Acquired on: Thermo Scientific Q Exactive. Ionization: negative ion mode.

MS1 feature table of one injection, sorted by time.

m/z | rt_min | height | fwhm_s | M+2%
158.941 | 1.05 | 1.2e5 | 5 | -
162.934 | 1.05 | 6.2e4 | 5 | -
142.925 | 1.06 | 1.3e5 | 5 | -
204.942 | 1.06 | 6.6e4 | 4 | -
99.926 | 1.07 | 3.7e5 | 6 | -
143.916 | 1.07 | 2.3e5 | 5 | -
161.936 | 1.07 | 2.2e5 | 5 | -
101.981 | 1.07 | 4.2e4 | 4 | -
168.013 | 1.08 | 5.1e4 | 4 | -
115.921 | 1.10 | 4.3e4 | 4 | -
598.130 | 1.11 | 3.2e5 | 3 | -
672.149 | 1.11 | 2.4e5 | 4 | -
117.929 | 1.11 | 2.4e5 | 8 | -
524.111 | 1.11 | 1.7e5 | 4 | -
464.303 | 1.11 | 1.3e5 | 2 | -
484.213 | 1.11 | 1.0e5 | 3 | -
746.168 | 1.11 | 9.2e4 | 2 | -
118.927 | 1.11 | 7.5e4 | 6 | -
722.599 | 1.12 | 2.1e5 | 3 | -
443.319 | 1.12 | 2.0e5 | 7 | -
483.222 | 1.12 | 1.7e5 | 4 | -
455.318 | 1.12 | 1.3e5 | 12 | -
230.103 | 1.12 | 4.3e4 | 3 | -
457.226 | 1.13 | 3.9e5 | 5 | -
150.009 | 1.13 | 3.0e5 | 5 | -
445.353 | 1.13 | 3.0e5 | 3 | -
507.085 | 1.13 | 1.6e5 | 5 | -
433.140 | 1.13 | 1.6e5 | 5 | -
404.301 | 1.13 | 1.1e5 | 4 | -
454.194 | 1.13 | 9.4e4 | 3 | -
865.501 | 1.13 | 7.9e4 | 3 | -
687.131 | 1.13 | 7.8e4 | 2 | -
351.166 | 1.13 | 6.1e4 | 6 | -
799.131 | 1.13 | 5.3e4 | 4 | -
521.082 | 1.14 | 4.0e5 | 5 | 22
607.094 | 1.14 | 3.4e5 | 4 | -
427.287 | 1.14 | 3.1e5 | 7 | -
455.191 | 1.14 | 3.1e5 | 5 | -
507.030 | 1.14 | 2.4e5 | 6 | -
671.107 | 1.14 | 2.1e5 | 4 | -
372.275 | 1.14 | 1.4e5 | 6 | -
581.049 | 1.14 | 1.3e5 | 6 | -
445.085 | 1.14 | 1.3e5 | 5 | -
621.110 | 1.14 | 1.1e5 | 4 | -
257.103 | 1.14 | 1.1e5 | 3 | -
735.119 | 1.14 | 1.0e5 | 3 | -
441.303 | 1.14 | 1.0e5 | 6 | -
669.175 | 1.14 | 9.2e4 | 3 | -
400.306 | 1.14 | 8.9e4 | 3 | -
417.599 | 1.15 | 3.9e5 | 6 | -
415.306 | 1.15 | 3.8e5 | 6 | -
461.348 | 1.15 | 3.6e5 | 6 | -
250.145 | 1.15 | 3.5e5 | 7 | -
543.081 | 1.15 | 2.5e5 | 3 | -
672.137 | 1.15 | 2.3e5 | 4 | -
413.291 | 1.15 | 2.0e5 | 6 | -
655.421 | 1.15 | 1.3e5 | 7 | -
653.300 | 1.15 | 1.1e5 | 3 | -
180.034 | 1.15 | 1.0e5 | 3 | -
239.129 | 1.15 | 9.9e4 | 5 | -
227.004 | 1.15 | 9.5e4 | 2 | -
379.197 | 1.15 | 9.0e4 | 6 | -
91.957 | 1.15 | 8.2e4 | 3 | -
479.070 | 1.16 | 2.4e5 | 3 | -
316.075 | 1.16 | 1.8e5 | 7 | -
293.179 | 1.16 | 1.8e5 | 5 | -
412.192 | 1.16 | 1.7e5 | 5 | -
685.543 | 1.16 | 1.6e5 | 8 | -
352.213 | 1.16 | 1.2e5 | 6 | -
395.244 | 1.16 | 1.2e5 | 6 | -
92.022 | 1.16 | 9.9e4 | 4 | -
670.541 | 1.16 | 8.4e4 | 5 | -
413.272 | 1.17 | 2.1e5 | 7 | -
167.020 | 1.17 | 1.9e5 | 6 | -
363.202 | 1.17 | 1.4e5 | 10 | -
461.312 | 1.17 | 1.4e5 | 4 | -
226.007 | 1.17 | 1.2e5 | 7 | -
451.022 | 1.17 | 1.2e5 | 3 | -
236.096 | 1.17 | 1.1e5 | 8 | -
298.156 | 1.17 | 1.1e5 | 6 | -
508.030 | 1.17 | 1.0e5 | 3 | -
493.085 | 1.17 | 9.3e4 | 3 | -
282.995 | 1.17 | 9.2e4 | 6 | -
713.574 | 1.17 | 9.2e4 | 5 | -
173.025 | 1.17 | 8.9e4 | 3 | -
436.291 | 1.17 | 7.9e4 | 3 | -
669.162 | 1.17 | 7.7e4 | 3 | -
457.298 | 1.17 | 7.5e4 | 3 | -
415.288 | 1.18 | 3.8e5 | 7 | -
433.012 | 1.18 | 3.1e5 | 5 | -
389.077 | 1.18 | 2.6e5 | 4 | -
375.025 | 1.18 | 2.0e5 | 6 | -
74.990 | 1.18 | 1.8e5 | 6 | -
376.271 | 1.18 | 1.7e5 | 6 | -
451.306 | 1.18 | 1.6e5 | 7 | -
431.032 | 1.18 | 1.2e5 | 5 | -
316.079 | 1.18 | 1.2e5 | 4 | -
437.291 | 1.18 | 1.0e5 | 4 | -
419.229 | 1.18 | 7.4e4 | 4 | -
669.539 | 1.19 | 4.0e5 | 7 | -
445.199 | 1.19 | 2.5e5 | 4 | -
205.160 | 1.19 | 2.2e5 | 7 | -
466.302 | 1.19 | 1.9e5 | 4 | -
449.043 | 1.19 | 1.5e5 | 4 | -
864.575 | 1.19 | 1.4e5 | 4 | -
268.983 | 1.19 | 9.7e4 | 2 | -
435.045 | 1.19 | 9.0e4 | 3 | -
404.150 | 1.19 | 8.9e4 | 4 | -
315.058 | 1.20 | 3.4e5 | 5 | -
343.170 | 1.20 | 3.2e5 | 8 | -
321.174 | 1.20 | 2.5e5 | 5 | -
357.014 | 1.20 | 2.3e5 | 6 | -
467.244 | 1.20 | 1.5e5 | 6 | -
816.575 | 1.20 | 1.4e5 | 2 | -
607.461 | 1.20 | 1.4e5 | 2 | -
432.221 | 1.20 | 1.3e5 | 3 | -
443.248 | 1.20 | 1.3e5 | 6 | -
273.127 | 1.20 | 1.2e5 | 3 | -
414.291 | 1.20 | 9.3e4 | 5 | -
866.590 | 1.20 | 9.1e4 | 3 | -
343.285 | 1.21 | 3.4e5 | 3 | -
309.280 | 1.21 | 2.3e5 | 3 | -
405.286 | 1.21 | 1.9e5 | 5 | -
402.020 | 1.21 | 1.8e5 | 5 | -
358.993 | 1.21 | 1.8e5 | 4 | -
297.280 | 1.21 | 1.8e5 | 2 | -
294.982 | 1.21 | 1.7e5 | 3 | -
242.056 | 1.21 | 1.6e5 | 7 | -
249.150 | 1.21 | 1.4e5 | 6 | -
325.311 | 1.21 | 1.0e5 | 2 | -
269.249 | 1.22 | 3.9e5 | 3 | -
300.026 | 1.22 | 3.7e5 | 7 | -
265.075 | 1.22 | 2.5e5 | 10 | -
301.006 | 1.22 | 2.4e5 | 3 | -
253.217 | 1.22 | 3.9e5 | 3 | -
241.039 | 1.22 | 3.8e5 | 6 | -
315.254 | 1.22 | 3.7e5 | 3 | -
227.202 | 1.22 | 3.4e5 | 3 | -
578.346 | 1.22 | 3.1e5 | 3 | -
330.175 | 1.22 | 2.4e5 | 3 | -
221.155 | 1.22 | 2.0e5 | 11 | -
339.290 | 1.22 | 2.0e5 | 3 | -
305.161 | 1.22 | 1.9e5 | 7 | -
241.217 | 1.22 | 1.9e5 | 5 | -
341.270 | 1.22 | 1.4e5 | 3 | -
421.244 | 1.22 | 8.9e4 | 7 | -
289.166 | 1.22 | 8.2e4 | 5 | -
152.035 | 1.22 | 8.0e4 | 17 | -
179.038 | 1.23 | 3.9e5 | 10 | -
273.186 | 1.23 | 3.5e5 | 2 | -
313.238 | 1.23 | 2.7e5 | 4 | -
361.182 | 1.23 | 2.4e5 | 6 | -
253.145 | 1.23 | 2.0e5 | 10 | -
272.169 | 1.23 | 1.6e5 | 3 | -
155.108 | 1.23 | 1.6e5 | 7 | -
114.936 | 1.23 | 1.6e5 | 6 | -
480.309 | 1.23 | 1.4e5 | 2 | -
391.198 | 1.23 | 1.3e5 | 6 | -
393.213 | 1.23 | 9.2e4 | 5 | -
258.153 | 1.24 | 3.4e5 | 4 | -
201.113 | 1.24 | 3.0e5 | 10 | -
317.160 | 1.24 | 2.9e5 | 10 | -
159.939 | 1.24 | 2.8e5 | 7 | -
299.202 | 1.24 | 2.6e5 | 5 | -
239.129 | 1.24 | 2.2e5 | 9 | -
331.176 | 1.24 | 2.1e5 | 8 | -
182.921 | 1.24 | 2.1e5 | 7 | -
315.181 | 1.24 | 1.9e5 | 6 | -
276.127 | 1.24 | 1.8e5 | 3 | -
220.996 | 1.24 | 1.6e5 | 11 | -
236.105 | 1.24 | 1.5e5 | 7 | -
299.150 | 1.24 | 1.5e5 | 12 | -
287.150 | 1.24 | 1.3e5 | 7 | -
311.223 | 1.24 | 1.3e5 | 3 | -
514.284 | 1.24 | 1.3e5 | 16 | -
243.160 | 1.24 | 1.2e5 | 8 | -
329.161 | 1.24 | 1.2e5 | 6 | -
389.218 | 1.24 | 1.1e5 | 10 | -
286.974 | 1.24 | 1.1e5 | 7 | -
345.155 | 1.24 | 1.1e5 | 5 | -
365.182 | 1.24 | 1.1e5 | 6 | -
253.123 | 1.24 | 1.1e5 | 2 | -
285.134 | 1.24 | 1.0e5 | 7 | -
283.191 | 1.24 | 1.0e5 | 5 | -
257.176 | 1.24 | 9.7e4 | 4 | -
108.046 | 1.24 | 9.0e4 | 9 | -
125.036 | 1.24 | 7.5e4 | 16 | -
233.103 | 1.25 | 4.0e5 | 9 | -
273.134 | 1.25 | 3.9e5 | 8 | -
301.166 | 1.25 | 3.9e5 | 11 | -
173.045 | 1.25 | 3.6e5 | 9 | -
175.061 | 1.25 | 3.5e5 | 9 | -
245.103 | 1.25 | 3.5e5 | 9 | -
257.139 | 1.25 | 3.3e5 | 6 | -
93.035 | 1.25 | 3.2e5 | 10 | -
213.150 | 1.25 | 3.1e5 | 8 | -
269.139 | 1.25 | 3.0e5 | 7 | -
333.156 | 1.25 | 2.8e5 | 6 | -
289.129 | 1.25 | 2.7e5 | 9 | -
275.114 | 1.25 | 2.5e5 | 7 | -
219.087 | 1.25 | 2.5e5 | 10 | -
347.171 | 1.25 | 2.3e5 | 6 | -
309.171 | 1.25 | 2.2e5 | 6 | -
335.171 | 1.25 | 2.2e5 | 7 | -
349.187 | 1.25 | 2.0e5 | 8 | -
275.150 | 1.25 | 2.0e5 | 10 | -
231.124 | 1.25 | 1.8e5 | 8 | -
315.145 | 1.25 | 1.8e5 | 9 | -
240.106 | 1.25 | 1.7e5 | 5 | -
241.145 | 1.25 | 1.6e5 | 7 | -
247.119 | 1.25 | 1.4e5 | 9 | -
257.103 | 1.25 | 1.4e5 | 7 | -
307.140 | 1.25 | 1.3e5 | 5 | -
227.129 | 1.25 | 1.3e5 | 7 | -
256.996 | 1.25 | 1.3e5 | 8 | -
215.129 | 1.25 | 1.2e5 | 10 | -
351.166 | 1.25 | 1.2e5 | 5 | -
227.093 | 1.25 | 1.2e5 | 7 | -
207.139 | 1.25 | 1.2e5 | 10 | -
405.213 | 1.25 | 1.1e5 | 9 | -
285.171 | 1.25 | 1.1e5 | 5 | -
180.034 | 1.25 | 1.0e5 | 4 | -
175.097 | 1.25 | 1.0e5 | 7 | -
375.202 | 1.25 | 9.9e4 | 14 | -
241.181 | 1.25 | 9.6e4 | 4 | -
255.124 | 1.25 | 9.4e4 | 7 | -
123.009 | 1.25 | 8.9e4 | 11 | -
271.192 | 1.25 | 8.6e4 | 3 | -
125.097 | 1.25 | 8.5e4 | 10 | -
121.072 | 1.25 | 7.7e4 | 15 | -
127.997 | 1.26 | 2.5e5 | 16 | -
138.988 | 1.26 | 2.2e5 | 10 | -
241.108 | 1.26 | 2.0e5 | 8 | -
303.145 | 1.26 | 2.0e5 | 9 | -
285.207 | 1.26 | 1.7e5 | 5 | -
271.119 | 1.26 | 1.7e5 | 8 | -
229.144 | 1.26 | 1.6e5 | 7 | -
316.979 | 1.26 | 1.6e5 | 9 | -
130.051 | 1.26 | 1.5e5 | 10 | -
184.919 | 1.26 | 1.2e5 | 6 | -
125.061 | 1.26 | 1.1e5 | 10 | -
365.118 | 1.26 | 1.1e5 | 8 | -
110.025 | 1.26 | 1.1e5 | 14 | -
227.165 | 1.26 | 1.1e5 | 6 | -
287.114 | 1.26 | 1.0e5 | 7 | -
112.015 | 1.26 | 9.5e4 | 20 | -
170.082 | 1.26 | 9.2e4 | 8 | -
457.226 | 1.26 | 9.0e4 | 3 | -
223.798 | 1.26 | 8.0e4 | 9 | -
164.042 | 1.26 | 7.7e4 | 10 | -
182.922 | 1.27 | 3.4e5 | 6 | -
161.082 | 1.27 | 3.3e5 | 9 | -
456.182 | 1.27 | 2.7e5 | 8 | -
133.051 | 1.27 | 2.2e5 | 9 | -
202.026 | 1.27 | 1.7e5 | 15 | -
328.984 | 1.27 | 1.5e5 | 9 | -
156.912 | 1.27 | 1.5e5 | 6 | -
261.134 | 1.27 | 1.1e5 | 17 | -
146.046 | 1.27 | 1.0e5 | 7 | -
140.072 | 1.27 | 9.1e4 | 7 | -
221.800 | 1.27 | 8.8e4 | 9 | -
120.987 | 1.27 | 7.5e4 | 6 | -
203.092 | 1.28 | 3.4e5 | 9 | -
157.051 | 1.28 | 3.2e5 | 10 | -
412.192 | 1.28 | 2.1e5 | 6 | -
229.108 | 1.28 | 1.7e5 | 9 | -
235.974 | 1.28 | 1.6e5 | 14 | -
166.014 | 1.28 | 1.1e5 | 13 | -
169.051 | 1.28 | 1.0e5 | 9 | -
213.113 | 1.28 | 1.0e5 | 7 | -
115.921 | 1.28 | 9.2e4 | 8 | -
147.030 | 1.28 | 7.4e4 | 6 | -
159.887 | 1.28 | 7.0e4 | 5 | -
153.056 | 1.28 | 6.6e4 | 7 | -
187.061 | 1.29 | 2.7e5 | 10 | -
99.009 | 1.29 | 2.6e5 | 12 | -
94.972 | 1.29 | 2.3e5 | 18 | -
158.082 | 1.29 | 1.6e5 | 13 | -
484.213 | 1.29 | 1.5e5 | 6 | -
345.016 | 1.29 | 1.4e5 | 9 | -
153.017 | 1.29 | 1.1e5 | 9 | -
83.050 | 1.29 | 9.6e4 | 9 | -
246.008 | 1.29 | 9.6e4 | 8 | -
219.007 | 1.29 | 8.7e4 | 13 | -
126.936 | 1.29 | 8.6e4 | 9 | -
127.015 | 1.29 | 7.7e4 | 14 | -
273.098 | 1.29 | 7.3e4 | 5 | -
438.244 | 1.29 | 7.0e4 | 4 | -
153.031 | 1.29 | 6.8e4 | 12 | -
87.045 | 1.29 | 5.8e4 | 61 | -
127.040 | 1.30 | 3.8e5 | 13 | -
103.957 | 1.30 | 2.8e5 | 8 | -
173.956 | 1.30 | 2.6e5 | 7 | -
147.066 | 1.30 | 2.4e5 | 10 | -
179.919 | 1.30 | 1.5e5 | 6 | -
224.803 | 1.30 | 1.2e5 | 6 | -
232.975 | 1.30 | 1.2e5 | 13 | -
146.054 | 1.30 | 1.1e5 | 6 | -
151.051 | 1.30 | 1.0e5 | 15 | -
163.040 | 1.30 | 9.5e4 | 11 | -
238.969 | 1.30 | 9.5e4 | 13 | -
203.056 | 1.30 | 7.7e4 | 10 | -
216.088 | 1.30 | 7.3e4 | 7 | -
129.019 | 1.31 | 3.9e5 | 10 | -
159.869 | 1.31 | 2.1e5 | 9 | -
116.035 | 1.31 | 1.9e5 | 11 | -
189.077 | 1.31 | 1.9e5 | 10 | -
171.848 | 1.31 | 1.8e5 | 4 | -
153.982 | 1.31 | 1.3e5 | 7 | -
90.028 | 1.31 | 1.2e5 | 13 | -
283.029 | 1.31 | 1.2e5 | 10 | -
172.098 | 1.31 | 1.0e5 | 10 | -
92.034 | 1.31 | 1.0e5 | 14 | -
128.045 | 1.31 | 9.5e4 | 15 | -
186.113 | 1.31 | 6.5e4 | 7 | -
89.051 | 1.31 | 5.7e4 | 7 | -
318.974 | 1.31 | 5.4e4 | 5 | -
180.813 | 1.32 | 2.2e5 | 5 | -
164.035 | 1.32 | 1.7e5 | 13 | -
387.026 | 1.32 | 1.4e5 | 8 | -
162.020 | 1.32 | 1.0e5 | 14 | -
182.810 | 1.32 | 9.8e4 | 4 | -
199.061 | 1.32 | 7.6e4 | 6 | -
128.933 | 1.32 | 6.7e4 | 7 | -
410.987 | 1.32 | 6.7e4 | 5 | -
212.835 | 1.32 | 6.6e4 | 6 | -
118.993 | 1.32 | 6.5e4 | 10 | -
171.020 | 1.32 | 5.5e4 | 6 | -
104.021 | 1.33 | 3.0e5 | 12 | -
115.004 | 1.33 | 2.6e5 | 12 | -
157.871 | 1.33 | 2.5e5 | 10 | -
283.080 | 1.33 | 2.4e5 | 11 | -
200.986 | 1.33 | 2.4e5 | 10 | -
180.813 | 1.33 | 2.3e5 | 3 | -
112.041 | 1.33 | 2.2e5 | 14 | -
381.009 | 1.33 | 1.8e5 | 8 | -
201.822 | 1.33 | 1.4e5 | 3 | -
199.824 | 1.33 | 1.1e5 | 3 | -
239.033 | 1.33 | 9.4e4 | 8 | -
118.030 | 1.33 | 9.4e4 | 14 | -
144.992 | 1.33 | 8.7e4 | 6 | -
440.223 | 1.33 | 8.6e4 | 5 | -
111.009 | 1.33 | 8.4e4 | 14 | -
238.994 | 1.33 | 7.9e4 | 7 | -
172.106 | 1.33 | 7.1e4 | 7 | -
158.989 | 1.34 | 1.5e5 | 20 | -
159.030 | 1.34 | 1.4e5 | 9 | -
72.993 | 1.34 | 1.4e5 | 11 | -
143.035 | 1.34 | 1.3e5 | 13 | -
216.106 | 1.34 | 8.8e4 | 4 | -
178.051 | 1.34 | 8.0e4 | 11 | -
144.916 | 1.34 | 5.0e4 | 3 | -
333.091 | 1.35 | 2.5e5 | 11 | -
192.049 | 1.35 | 2.3e5 | 7 | -
314.975 | 1.35 | 1.8e5 | 9 | -
161.045 | 1.35 | 1.2e5 | 18 | -
142.917 | 1.35 | 1.1e5 | 5 | -
841.579 | 1.35 | 9.9e4 | 16 | -
160.070 | 1.35 | 6.4e4 | 8 | -
116.935 | 1.36 | 2.4e5 | 15 | -
144.045 | 1.36 | 2.2e5 | 15 | -
131.035 | 1.36 | 1.5e5 | 23 | -
243.992 | 1.36 | 1.1e5 | 7 | -
182.010 | 1.36 | 8.6e4 | 11 | -
123.946 | 1.36 | 8.3e4 | 13 | -
121.039 | 1.36 | 6.3e4 | 13 | -
125.024 | 1.36 | 6.1e4 | 13 | -
193.108 | 1.36 | 6.0e4 | 21 | -
142.074 | 1.36 | 4.3e4 | 2 | -
117.019 | 1.37 | 2.5e5 | 32 | -
183.005 | 1.37 | 1.7e5 | 10 | -
182.046 | 1.37 | 5.9e4 | 3 | -
172.040 | 1.37 | 5.6e4 | 13 | -
427.169 | 1.38 | 1.4e5 | 13 | -
83.049 | 1.38 | 1.1e5 | 17 | -
139.023 | 1.38 | 9.2e4 | 13 | -
429.166 | 1.38 | 5.4e4 | 7 | -
109.030 | 1.38 | 4.8e4 | 3 | -
198.975 | 1.38 | 4.5e4 | 3 | -
138.860 | 1.39 | 3.0e5 | 16 | -
119.947 | 1.39 | 2.7e5 | 9 | -
84.028 | 1.39 | 2.7e5 | 18 | -
121.944 | 1.39 | 1.0e5 | 9 | -
74.024 | 1.39 | 5.6e4 | 19 | -
163.840 | 1.40 | 1.7e5 | 22 | -
193.854 | 1.40 | 1.6e5 | 5 | -
165.837 | 1.40 | 1.5e5 | 3 | -
216.880 | 1.40 | 1.1e5 | 2 | -
187.861 | 1.40 | 1.0e5 | 5 | -
83.001 | 1.40 | 8.8e4 | 11 | -
123.858 | 1.40 | 6.8e4 | 12 | -
159.879 | 1.40 | 4.9e4 | 4 | -
155.046 | 1.40 | 4.2e4 | 5 | -
216.900 | 1.40 | 3.9e4 | 3 | -
191.859 | 1.41 | 3.2e5 | 5 | -
191.857 | 1.41 | 1.6e5 | 5 | -
143.868 | 1.41 | 1.5e5 | 5 | -
268.801 | 1.41 | 1.2e5 | 9 | -
145.866 | 1.41 | 1.2e5 | 5 | -
270.798 | 1.41 | 7.9e4 | 6 | -
